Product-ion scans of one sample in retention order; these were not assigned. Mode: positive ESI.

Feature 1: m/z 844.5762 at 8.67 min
Product m/z           relative abundance %
180.1034              2
201.1159              3
282.3093              2
287.2068              2
309.2806              4
310.2838              4
312.7085              3
399.1982              3
411.3555              3
495.2618              2
699.8029              3
713.4367              3
832.0836              3
840.5773              6
841.0151              6
841.0594              6
841.6024              14
842.0424              10
842.5495              6
842.5869              11
843.0596              5
844.5781              100

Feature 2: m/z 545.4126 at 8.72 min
Product m/z           relative abundance %
82.0747               6
98.9797               8
147.1187              8
175.1305              8
193.1234              6
261.1462              43
262.1538              13
263.1510              6
295.1256              6
298.3607              8
327.2468              8
355.2755              6
379.1809              6
389.3153              10
406.2976              6
407.2271              6
449.2924              9
527.3926              8
542.3588              6
543.3907              15
543.5816              9
545.4158              100

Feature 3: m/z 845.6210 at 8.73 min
Product m/z           relative abundance %
125.1008              17
133.0870              23
197.0778              22
227.2039              19
241.2614              18
264.1067              18
302.1939              20
307.2620              30
309.2735              25
311.2940              18
758.9955              39
763.0200              17
792.5256              17
840.3096              19
841.5246              24
841.5984              69
842.5352              50
842.5924              81
843.0501              24
843.5684              100
843.6440              21
844.0644              53

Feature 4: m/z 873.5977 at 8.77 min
Product m/z           relative abundance %
87.0433               6
175.1120              6
186.1373              6
192.0618              6
215.1460              10
283.2538              8
293.0853              6
307.2656              15
309.2835              20
310.2320              8
514.2684              6
725.4081              6
776.5221              8
858.8603              6
869.4034              7
869.5660              32
870.0738              13
870.5613              24
871.0559              7
871.5582              15
871.6160              18
873.5989              100

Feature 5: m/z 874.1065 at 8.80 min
Product m/z           relative abundance %
195.1800              4
204.1603              4
233.1743              4
307.2701              7
309.2772              7
312.2917              5
331.2247              4
756.9929              4
786.5117              4
790.0096              4
791.0225              4
813.0026              4
855.5263              4
869.6354              5
870.0683              23
870.5018              6
870.5777              19
871.0734              6
871.6126              29
872.0406              7
872.6057              27
874.1020              100

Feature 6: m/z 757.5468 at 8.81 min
Product m/z           relative abundance %
81.0677               2
146.0873              2
199.0970              2
204.1573              2
241.1979              3
283.2643              5
283.2932              3
291.1962              2
307.2660              5
309.2787              6
311.3053              3
321.2380              2
357.2064              2
386.2957              2
468.3604              2
753.4812              2
753.5990              3
754.4952              7
755.4589              5
755.5623              5
756.0057              2
757.5414              100

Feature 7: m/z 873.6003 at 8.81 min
Product m/z           relative abundance %
227.1277              3
297.2474              2
307.2594              9
309.2815              3
311.2962              6
504.3334              2
536.3105              3
789.4946              3
790.5234              3
791.0344              5
869.1956              3
869.5743              12
869.6145              10
870.0662              18
870.4281              3
870.5717              7
871.0659              9
871.6053              20
871.6964              4
872.0043              4
872.0541              6
873.5995              100

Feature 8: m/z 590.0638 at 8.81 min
Product m/z           relative abundance %
122.0609              11
143.0907              14
169.1037              15
195.1382              12
217.1050              11
281.3061              14
310.3141              13
317.1729              11
322.1300              12
397.3476              12
411.3684              20
412.3646              28
467.9578              12
554.8743              11
560.0132              11
586.8975              11
587.4182              40
587.4623              13
587.5437              74
588.3994              11
588.5515              23
590.0649              100

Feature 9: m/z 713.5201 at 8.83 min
Product m/z           relative abundance %
117.0891              3
137.1076              2
147.1209              1
208.1239              2
229.2099              2
267.1646              2
283.2620              3
307.2647              2
309.2775              6
311.3024              2
352.2411              2
513.3477              2
634.3710              2
634.4301              2
709.9825              2
710.4548              3
710.5110              2
710.5609              2
710.9874              2
711.4633              7
711.5494              3
713.5171              100

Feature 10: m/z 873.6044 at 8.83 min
Product m/z           relative abundance %
275.2159              3
307.2655              3
309.2810              8
321.1665              3
485.3048              3
502.6833              4
690.5743              3
702.9387              3
729.3377              4
791.0449              3
846.5107              3
869.5698              20
869.9236              3
870.0726              31
870.5711              18
871.0670              9
871.1206              4
871.4757              4
871.5493              6
871.6108              14
872.0616              6
873.6064              100

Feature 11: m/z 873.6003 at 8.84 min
Product m/z           relative abundance %
123.0601              3
187.1222              3
283.2734              3
294.2148              4
309.2784              12
311.2994              4
585.3907              3
600.3610              3
723.4175              3
790.5306              4
791.0143              6
825.0374              3
853.6091              3
869.5786              11
870.0685              11
870.5737              8
871.1158              8
871.5234              5
871.5782              17
871.6605              5
872.0917              8
873.5963              100

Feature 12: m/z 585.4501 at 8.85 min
Product m/z           relative abundance %
87.0434               4
95.0851               4
97.1017               2
177.1161              3
185.1165              2
247.8278              3
273.2049              3
283.2742              3
313.1977              2
380.2590              3
398.3600              2
411.3118              3
411.3608              100
412.3647              22
413.3682              5
425.1176              3
438.2903              4
558.0130              6
583.3865              3
583.4334              7
583.5910              4
583.9011              4

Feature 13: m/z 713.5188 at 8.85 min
Product m/z           relative abundance %
133.0825              2
283.2648              6
307.2606              2
307.2848              2
309.2753              7
310.2966              2
323.2623              2
373.1117              2
412.3625              2
669.4487              2
669.9674              2
680.4611              2
709.4315              2
709.4672              2
710.4673              9
710.5719              2
710.6033              3
710.9896              3
711.4631              6
711.5182              7
711.5697              4
713.5159              100

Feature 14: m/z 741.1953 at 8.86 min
Product m/z           relative abundance %
221.0853              24
239.0884              22
262.2537              41
263.2473              19
280.2656              18
281.0473              22
299.0639              65
301.0634              17
307.2637              26
311.2872              19
320.2235              18
355.0715              17
429.0929              22
503.1105              56
504.1124              28
562.5172              55
724.5719              60
725.5758              33
737.4927              65
737.9924              100
738.4949              91
739.4697              32

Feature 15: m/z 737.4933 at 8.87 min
Product m/z           relative abundance %
121.1001              8
250.2551              10
262.2550              41
263.2691              14
280.2599              6
284.2653              7
307.2605              14
309.2802              18
310.2835              7
503.0996              8
562.5235              19
572.2833              6
689.9315              8
721.9321              8
724.5721              20
733.5060              10
734.5401              7
735.0012              12
735.5016              38
735.5640              11
735.9868              17
737.4933              100

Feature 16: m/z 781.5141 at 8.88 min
Product m/z           relative abundance %
107.0824              4
233.1772              8
245.2301              5
265.2531              5
275.2156              5
307.2687              16
309.2803              13
317.1675              4
323.2276              6
345.1948              5
352.2188              5
619.4257              5
702.4711              4
762.0203              6
777.5201              6
778.0093              5
778.5341              21
779.0336              4
779.4903              17
779.5415              13
779.6279              5
781.5123              100

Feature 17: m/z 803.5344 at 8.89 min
Product m/z           relative abundance %
121.1036              6
123.0379              11
205.2031              6
283.2634              8
307.2666              8
309.2788              45
310.2838              11
323.2598              11
387.2052              7
445.2854              6
479.2445              6
635.4396              7
652.4141              7
715.4916              6
793.5254              6
799.5018              6
799.5300              6
800.0460              7
800.5263              12
801.5128              12
801.5540              18
803.5325              100

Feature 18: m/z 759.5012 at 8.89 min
Product m/z           relative abundance %
117.0937              5
165.0913              5
177.1121              9
295.1619              5
307.2642              28
309.2823              26
344.1720              6
411.3481              7
622.3846              5
678.9999              5
680.4722              5
688.4612              5
755.5471              11
755.5852              12
755.9933              8
756.5112              8
756.5457              8
757.0325              5
757.5416              47
757.6266              5
757.9823              8
759.5050              100

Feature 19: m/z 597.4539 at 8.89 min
Product m/z           relative abundance %
83.0864               8
117.0918              11
124.0421              4
133.0897              5
143.0996              5
173.0801              5
175.1333              5
264.2648              4
310.3091              7
317.1737              5
319.1799              5
322.3020              6
338.3714              5
343.1853              6
383.3143              5
411.3634              100
412.3682              37
438.3460              6
510.8386              5
577.4866              5
594.0549              7
595.4533              28

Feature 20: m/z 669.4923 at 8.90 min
Product m/z           relative abundance %
85.1076               5
249.1102              3
272.1553              4
283.2657              7
389.2274              3
411.3592              5
557.3718              3
571.4237              3
609.4121              3
610.3870              4
631.4681              4
651.4191              3
665.9410              4
666.4417              14
666.5988              8
666.9573              5
667.3525              4
667.4019              3
667.4525              6
667.4973              5
667.9338              4
669.4935              100

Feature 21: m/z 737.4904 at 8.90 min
Product m/z           relative abundance %
108.0890              10
209.1659              6
249.1781              5
251.1714              5
262.2567              8
283.2677              10
307.2591              11
308.2664              7
309.2786              29
311.2948              5
381.2217              5
397.2996              5
562.5220              7
724.5918              6
733.5097              5
733.9700              5
734.1069              8
734.4796              11
734.5698              8
735.0024              9
735.5063              24
737.4870              100

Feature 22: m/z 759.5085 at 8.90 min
Product m/z           relative abundance %
101.0957              8
109.1004              5
117.0913              10
145.1233              8
157.1240              6
177.1118              8
283.2668              11
307.2627              18
309.2738              19
351.2054              7
501.2914              11
611.8704              6
617.8973              6
727.4708              6
729.4796              6
740.0063              7
755.4802              7
755.5432              6
755.9902              7
757.0245              11
757.5379              56
759.5041              100

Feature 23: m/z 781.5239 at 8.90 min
Product m/z           relative abundance %
109.0995              8
227.2034              6
284.2754              6
307.2627              17
308.2691              9
309.2798              36
323.2536              6
335.2520              6
476.7758              9
501.2570              6
702.4630              9
777.5003              12
777.6071              9
778.0015              9
778.4878              7
778.5240              14
778.5967              6
779.0609              6
779.5276              17
779.5754              10
779.9990              9
781.5172              100

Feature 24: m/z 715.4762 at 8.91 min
Product m/z           relative abundance %
87.0397               8
89.0611               8
123.1148              8
215.1449              8
263.2342              10
271.2446              7
283.2631              15
309.2850              17
310.2834              9
323.2591              8
353.2351              9
359.2108              7
411.3637              8
703.4868              7
711.5001              8
711.9595              9
712.4461              8
712.4872              13
713.4720              40
713.5339              30
713.9661              16
715.4814              100

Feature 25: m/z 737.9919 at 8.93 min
Product m/z           relative abundance %
189.1622              7
262.2535              9
263.2595              5
264.2341              6
307.2661              12
308.2629              6
309.2795              26
310.2791              12
324.2579              6
367.3619              6
411.3596              6
485.3525              5
544.5163              5
562.5217              5
724.5693              19
734.4832              8
734.5318              5
735.0235              5
735.5323              10
735.9948              8
736.4814              29
737.9944              100

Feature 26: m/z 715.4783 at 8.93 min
Product m/z           relative abundance %
101.0929              6
147.1126              6
218.0878              5
224.1725              5
283.2661              11
292.2151              5
307.2671              12
309.2772              14
312.2089              5
357.2289              5
371.6935              6
455.3472              5
510.3359              7
699.4800              5
712.4728              15
712.5554              9
712.9625              6
713.4194              6
713.4705              17
713.5164              29
713.9652              15
715.4810              100

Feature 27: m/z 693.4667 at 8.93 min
Product m/z           relative abundance %
165.0855              10
177.1087              10
191.1438              9
197.0736              9
211.1756              9
251.8522              9
267.1211              9
306.1854              11
307.2641              14
309.2807              37
310.2884              15
323.2609              13
365.2049              11
509.3889              9
512.3218              10
515.2931              9
685.3857              9
690.1157              9
690.4752              27
691.5019              31
691.9547              14
693.4634              100

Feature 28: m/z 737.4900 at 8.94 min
Product m/z           relative abundance %
79.0560               8
89.0588               6
101.0614              4
117.0874              6
163.1462              5
219.1152              5
254.1424              4
262.2555              20
283.2664              5
307.2610              7
309.2780              37
389.1915              4
401.7572              4
485.3044              5
544.5109              5
551.3556              4
724.5792              6
733.9293              5
735.0342              7
735.4977              13
735.9826              6
737.4905              100

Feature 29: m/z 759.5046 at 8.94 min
Product m/z           relative abundance %
99.0779               5
117.0902              4
151.1512              4
153.1328              3
175.1316              4
199.0009              4
284.1822              3
307.2631              4
309.2772              12
310.2819              4
323.2570              4
494.6923              4
583.4056              3
755.5998              4
756.0142              6
756.4746              8
757.0184              8
757.4772              4
757.5237              20
757.5784              4
757.9908              5
759.5081              100

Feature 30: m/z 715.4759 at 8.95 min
Product m/z           relative abundance %
89.0587               5
134.1084              4
175.1302              4
176.1564              4
233.1593              4
265.2522              4
266.1682              4
279.2227              6
308.2762              5
309.2786              24
323.2584              7
425.2728              4
617.4186              4
694.5466              4
711.5596              6
712.4714              8
712.9315              5
713.0110              4
713.4725              14
713.5187              18
713.5886              9
715.4803              100

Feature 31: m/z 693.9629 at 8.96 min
Product m/z           relative abundance %
81.0751               7
157.1234              8
159.1183              10
245.1449              7
282.8815              8
283.2647              17
307.2646              8
309.2796              49
310.2794              17
323.2597              12
367.3617              14
418.2211              7
460.3279              7
467.2989              8
644.4554              9
648.7909              9
677.5380              8
690.5055              13
691.4447              17
691.5273              18
691.9444              15
693.9662              100

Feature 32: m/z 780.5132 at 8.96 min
Product m/z           relative abundance %
83.0845               7
124.0839              6
133.0991              10
288.9433              7
307.2557              8
309.2557              9
309.2808              21
312.2944              7
331.1627              7
353.2638              6
400.8204              7
505.3735              9
591.5054              7
620.8364              7
722.1526              13
767.3535              8
776.5275              7
777.5400              32
778.0340              12
778.5247              24
779.0025              10
780.5116              100

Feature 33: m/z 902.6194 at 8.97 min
Product m/z           relative abundance %
89.0612               7
115.0744              4
117.0931              8
121.0748              3
185.1517              3
233.1763              3
300.1957              3
309.2776              6
310.2888              3
323.2638              4
360.7635              3
779.5245              3
780.5389              3
801.8083              3
869.1256              4
870.5636              3
898.6077              4
899.5716              5
899.6214              3
900.6200              5
901.1168              5
902.6234              100

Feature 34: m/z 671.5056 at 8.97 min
Product m/z           relative abundance %
95.0841               3
117.0993              5
149.1333              3
283.2612              4
285.2951              3
307.2664              8
309.2797              7
333.3080              3
349.1864              4
373.1356              3
375.1535              3
407.3083              3
439.8279              3
608.4434              4
668.4019              3
668.4911              6
668.9329              4
669.3919              5
669.4306              5
669.4604              6
669.4943              7
671.5056              100

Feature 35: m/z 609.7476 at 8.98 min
Product m/z           relative abundance %
80.0524               9
81.0310               8
95.0840               12
99.1173               8
137.0550              7
174.0805              9
178.1215              8
193.0820              8
209.1342              11
221.2208              8
222.0863              9
278.2407              8
311.2719              10
311.3016              8
343.2425              8
401.3584              9
421.3925              9
570.5192              9
606.4485              22
607.4714              12
607.5292              8
609.7455              100

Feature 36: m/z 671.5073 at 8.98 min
Product m/z           relative abundance %
99.0790               3
106.0714              3
108.0853              5
109.1012              6
123.1155              3
177.1103              3
209.1215              3
233.1346              4
245.2274              4
255.2725              3
268.2120              4
307.2629              3
309.2766              3
341.7983              4
410.3114              3
653.0272              3
668.4507              4
669.3107              4
669.4313              5
669.5104              7
669.9514              5
671.5073              100

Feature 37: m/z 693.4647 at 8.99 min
Product m/z           relative abundance %
87.0421               5
95.0863               4
119.0876              4
121.1032              4
137.1303              9
162.1304              5
187.1199              4
219.0450              5
231.1155              4
245.2281              6
283.2538              6
307.2623              14
309.2852              11
353.2956              6
463.2228              4
600.4253              4
644.4960              4
689.9691              9
690.5007              12
691.4642              11
691.4954              16
693.4609              100

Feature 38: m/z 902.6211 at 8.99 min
Product m/z           relative abundance %
94.0766               4
155.1071              4
184.0918              4
187.1316              4
215.1495              4
253.1920              6
269.1219              3
339.2628              3
505.3326              4
535.3231              4
724.2543              3
736.9817              3
767.6187              4
780.0256              3
833.9407              3
898.5786              4
898.6192              5
898.8256              3
899.6014              7
900.0759              3
900.6672              9
902.6161              100

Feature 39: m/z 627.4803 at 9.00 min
Product m/z           relative abundance %
109.1012              3
133.0975              3
151.1124              3
183.9490              3
271.1771              3
309.2841              3
331.1724              3
334.9394              3
413.9915              3
457.9876              3
542.0105              4
559.0183              3
560.0174              4
584.0561              3
589.4558              4
622.0278              4
624.0360              62
624.4646              4
625.0364              8
625.4720              5
625.5246              3
627.4786              100

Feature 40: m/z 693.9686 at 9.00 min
Product m/z           relative abundance %
117.0925              7
135.1240              6
139.1176              8
173.1172              6
189.1340              8
263.2207              8
298.6972              9
307.2598              7
309.2704              12
310.2769              6
310.2912              8
311.2985              12
323.2632              9
415.2400              6
489.3345              7
560.3594              7
657.4518              7
690.4823              8
691.4370              11
691.5081              15
692.4550              92
693.9698              100

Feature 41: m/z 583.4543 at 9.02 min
Product m/z           relative abundance %
121.1003              3
175.1388              3
181.0189              3
190.9661              3
206.9630              3
260.1923              4
279.1929              4
281.2575              3
282.2838              4
368.3756              3
409.3548              4
455.9888              3
475.9875              6
494.0074              3
558.0132              11
566.3627              3
580.5689              3
580.8708              3
581.3042              3
581.3591              3
581.4582              9
583.4542              100

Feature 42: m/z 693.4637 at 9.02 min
Product m/z           relative abundance %
83.0848               6
147.1114              10
151.0959              6
171.0675              6
177.1025              6
190.9011              9
219.1358              6
262.2603              7
307.2605              10
309.2831              47
310.2882              11
323.2574              7
442.3819              6
582.1619              8
670.9067              6
673.9710              9
689.4741              6
690.4781              10
690.5905              6
691.4760              26
691.5208              15
693.4620              100

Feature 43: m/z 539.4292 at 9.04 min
Product m/z           relative abundance %
116.9964              6
125.0576              6
187.9453              5
197.0765              6
206.0985              7
221.0604              5
226.0793              5
233.1123              6
251.1953              6
282.2830              23
329.1847              5
369.2414              12
482.8221              6
499.7570              7
522.4768              7
536.4396              7
536.6281              11
537.2032              7
537.3315              5
537.4272              41
537.5383              8
539.4323              100

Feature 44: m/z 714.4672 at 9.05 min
Product m/z           relative abundance %
109.0580              12
119.0885              10
166.1370              12
217.2131              11
225.1555              10
236.1472              12
260.1451              11
289.1320              10
307.2704              18
310.2889              12
317.1901              9
323.2563              17
575.8234              10
638.4620              11
687.4534              10
710.5640              21
711.5014              40
711.8283              12
712.4503              13
712.5247              21
712.5802              20
714.4652              100

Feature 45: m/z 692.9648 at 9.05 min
Product m/z           relative abundance %
133.0919              11
147.1168              19
148.9799              11
175.1156              11
175.1348              14
190.9026              13
283.2669              15
284.2303              13
307.2614              12
309.2806              15
311.3076              13
472.2126              12
481.2731              15
659.4823              15
677.1214              11
689.4817              18
689.5193              16
690.4031              11
690.5060              31
690.5400              18
690.6016              13
692.9612              100

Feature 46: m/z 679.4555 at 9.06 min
Product m/z           relative abundance %
131.0730              10
251.0371              11
309.2845              9
382.1274              9
383.1451              22
437.1898              20
439.1941              11
451.1316              9
455.1911              9
495.2673              19
511.2639              14
512.2660              16
549.3026              14
567.3219              21
608.3950              11
623.3889              18
624.3907              10
661.4362              14
676.0000              11
676.4717              19
677.4949              24
679.4487              100

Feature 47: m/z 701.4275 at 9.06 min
Product m/z           relative abundance %
109.0997              13
134.0920              16
137.1382              17
262.2009              14
279.2121              17
307.2658              27
309.2785              19
323.2579              28
417.2266              19
473.1561              15
518.3698              14
532.4055              14
643.4210              17
645.4871              14
692.0443              13
697.9982              22
698.4879              13
699.3258              15
699.4587              14
699.4841              17
699.5458              41
701.4338              100

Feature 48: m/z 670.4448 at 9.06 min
Product m/z           relative abundance %
83.0870               25
109.1012              25
115.0739              25
135.1037              28
179.0756              31
184.0784              28
261.2255              37
306.2504              32
309.2773              27
310.2871              27
375.2101              30
409.1322              25
621.2801              25
666.5493              29
667.1262              40
667.4306              42
667.4725              66
667.5337              57
668.1018              39
668.5379              25
668.6099              40
670.4415              100

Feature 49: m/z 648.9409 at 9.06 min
Product m/z           relative abundance %
117.0904              31
123.1156              32
146.9825              29
175.1324              25
183.0679              25
209.1161              25
211.1152              34
262.2442              32
280.2661              32
309.2754              42
323.2586              27
328.2011              29
337.2218              25
352.2237              35
357.1887              27
393.3526              26
556.2049              41
645.4697              75
645.4952              100
646.4660              74
647.3561              35
648.9324              90

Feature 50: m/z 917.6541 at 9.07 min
Product m/z           relative abundance %
121.1009              8
247.8356              7
271.1489              8
309.2749              19
323.2598              8
397.0288              7
416.7776              7
710.4535              7
766.4346              7
830.5114              7
835.5208              8
899.7842              7
905.9263              8
913.5842              13
913.6331              13
914.1040              9
914.6772              8
915.1021              9
915.6290              12
915.6810              11
915.7946              7
917.6494              100

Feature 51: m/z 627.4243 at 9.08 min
Product m/z           relative abundance %
181.1173              7
227.1277              6
227.9268              10
248.9286              5
274.9359              6
285.1805              5
287.9445              6
309.2777              8
317.1815              5
361.2163              6
395.9753              9
396.9757              6
411.3565              6
479.9908              6
540.9904              5
542.0096              9
623.0279              8
624.0359              100
625.0377              14
625.4022              6
625.4719              7
627.4276              16

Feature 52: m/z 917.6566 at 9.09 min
Product m/z           relative abundance %
291.2250              7
307.2599              8
307.2874              10
331.2215              6
429.2893              9
648.9098              7
789.9853              8
795.5482              6
835.0293              6
838.0425              8
913.0796              8
913.6201              9
913.6823              7
914.1130              6
914.5417              8
914.5941              14
914.6385              9
915.0820              9
915.2739              6
915.6157              19
915.6912              10
917.6492              100

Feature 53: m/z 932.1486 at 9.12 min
Product m/z           relative abundance %
97.1043               15
283.2635              18
286.2817              15
307.2574              16
309.2775              35
510.2502              13
669.4078              14
683.4806              17
791.4287              13
828.5383              19
847.5545              13
852.0329              14
927.5980              14
927.6634              26
928.1725              16
928.6616              20
929.5865              25
929.6780              54
930.0476              16
930.1013              20
930.6353              96
932.1439              100

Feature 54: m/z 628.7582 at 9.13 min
Product m/z           relative abundance %
113.0583              18
171.0945              19
175.1282              23
188.0160              19
207.1779              18
214.1358              21
285.8578              18
332.2114              21
361.2338              23
371.2347              19
506.3651              18
526.0109              18
567.6514              23
597.3753              31
625.0312              67
625.3316              23
625.4202              23
625.4556              32
626.0357              21
626.4226              38
626.9245              38
628.7618              100

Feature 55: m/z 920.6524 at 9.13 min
Product m/z           relative abundance %
115.0766              99
117.0922              58
133.0842              51
199.1320              64
233.1737              90
244.1631              42
265.1867              49
309.2689              40
321.1364              47
362.9185              41
579.4615              45
637.4778              40
677.9805              52
789.9893              77
914.6044              50
916.6181              80
916.7112              67
917.5772              100
917.6590              95
918.0902              50
918.6074              71
918.9612              51

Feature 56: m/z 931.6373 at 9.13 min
Product m/z           relative abundance %
193.0649              9
266.1866              8
309.2821              8
324.2343              8
327.1954              8
449.2932              8
520.8138              8
554.3551              10
699.4115              9
767.0268              8
782.8990              12
845.6039              8
846.5194              9
867.3364              8
926.5753              9
927.6567              19
928.5010              12
928.6268              17
929.6489              16
929.6769              22
929.7155              12
931.6420              100

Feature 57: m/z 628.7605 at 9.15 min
Product m/z           relative abundance %
167.0867              5
175.1356              10
179.1053              5
181.0790              7
187.1202              7
190.9017              9
213.1789              11
216.1449              7
217.0852              5
243.1576              12
244.1671              6
247.8257              5
280.2653              6
307.2407              5
439.4027              6
516.8406              10
625.0284              6
625.4515              8
625.9481              7
626.4212              12
626.9111              13
628.7608              100

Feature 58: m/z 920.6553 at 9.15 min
Product m/z           relative abundance %
101.0602              38
115.0725              33
117.0920              50
233.1759              89
243.1590              44
244.1655              88
302.2090              43
311.1801              46
331.2160              35
367.2795              37
592.9308              36
795.5560              36
834.5437              34
893.6113              44
901.5327              58
916.6206              100
917.1418              77
917.5903              73
917.6555              99
918.1375              61
918.6636              43
919.0941              57

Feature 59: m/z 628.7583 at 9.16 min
Product m/z           relative abundance %
83.0867               8
121.0956              5
123.1180              6
175.1287              5
175.1556              5
186.1272              5
235.1564              8
291.1022              5
325.2816              5
344.9116              6
350.1841              5
371.2437              6
396.3677              5
501.4550              5
596.0961              5
611.5646              8
621.1584              6
625.4727              6
626.4194              12
626.5233              6
626.9214              16
628.7567              100

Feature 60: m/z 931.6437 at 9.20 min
Product m/z           relative abundance %
158.1433              4
283.2668              4
302.2297              3
640.3475              5
679.4598              5
693.4615              3
710.4845              3
812.3671              3
847.5616              6
848.0702              3
848.5635              7
850.0687              6
874.7952              4
927.6343              7
928.1187              4
928.6110              4
928.6520              6
929.1509              8
929.1833              8
929.2977              3
929.6681              12
931.6411              100

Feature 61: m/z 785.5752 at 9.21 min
Product m/z           relative abundance %
75.0428               4
108.0842              6
245.2297              4
307.2746              5
309.2867              8
312.3046              5
438.2508              5
449.2082              5
483.3612              5
626.5684              6
703.4609              5
781.5171              7
781.6118              8
782.0043              14
782.5251              15
782.5872              10
783.0266              20
783.4796              8
783.5341              11
783.5641              10
783.6153              8
785.5701              100

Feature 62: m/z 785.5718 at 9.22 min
Product m/z           relative abundance %
87.0461               5
108.0846              6
117.0926              10
118.0937              5
177.1400              3
186.1238              6
195.1533              5
215.1559              3
262.2037              4
307.2615              3
309.2806              9
367.2655              3
781.5080              13
781.5959              4
782.0358              10
782.5299              23
783.0339              15
783.5284              8
783.5745              8
783.8729              4
784.0457              5
785.5756              100

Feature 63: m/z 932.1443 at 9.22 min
Product m/z           relative abundance %
115.0778              6
171.1440              6
175.1480              6
284.2670              7
309.2417              7
311.2956              10
325.2747              7
757.5157              6
761.5209              6
847.5662              9
848.0643              9
848.5615              8
850.1232              9
928.5991              7
928.6542              7
929.1454              14
929.5770              6
929.6812              14
930.0716              7
930.1530              9
930.6298              9
932.1507              100
